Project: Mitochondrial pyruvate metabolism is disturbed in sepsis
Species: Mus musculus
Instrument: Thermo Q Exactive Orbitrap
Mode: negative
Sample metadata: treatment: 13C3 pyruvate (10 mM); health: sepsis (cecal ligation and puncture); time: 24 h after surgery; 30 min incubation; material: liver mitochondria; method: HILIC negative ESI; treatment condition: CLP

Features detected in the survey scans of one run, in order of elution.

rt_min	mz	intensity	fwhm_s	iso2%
0.77	115.920	2.3e6	2	64
0.78	156.012	1.5e7	5	-
0.78	158.008	7.4e5	4	-
0.79	100.933	1.3e7	3	-
0.79	233.866	7.7e6	3	-
0.79	117.929	7.1e6	6	-
0.79	99.926	5.9e6	3	-
0.79	132.923	4.5e6	3	-
0.79	232.869	4.2e6	4	-
0.79	114.934	3.2e6	6	-
0.79	131.944	2.6e6	2	-
0.79	113.926	2.5e6	3	-
0.79	200.858	2.4e6	2	-
0.79	307.902	1.7e6	2	-
0.79	234.864	1.5e6	4	-
0.79	230.869	1.2e6	2	-
0.79	234.867	8.2e5	3	-
0.79	293.887	6.3e5	3	-
0.79	206.843	6.3e5	3	-
0.79	132.942	6.0e5	2	-
0.79	133.923	5.3e5	2	-
0.79	201.859	5.2e5	2	-
0.80	216.853	3.1e6	3	-
0.80	118.927	2.0e6	6	-
0.80	217.853	6.6e5	3	-
0.81	158.939	1.1e7	3	3
0.81	159.939	1.3e6	11	-
0.81	156.944	5.7e5	11	-
0.82	141.017	8.7e6	11	-
0.82	174.934	1.4e6	11	-
0.86	161.045	5.5e6	48	-
0.86	113.024	2.3e6	49	-
0.86	131.035	1.8e6	49	-
0.86	143.035	1.7e6	20	-
0.86	127.040	1.2e6	24	-
0.86	125.024	1.0e6	19	-
0.86	145.050	6.7e5	49	-
0.87	158.939	1.0e7	5	-
0.87	115.040	1.3e6	48	-
0.92	201.025	1.6e6	5	16
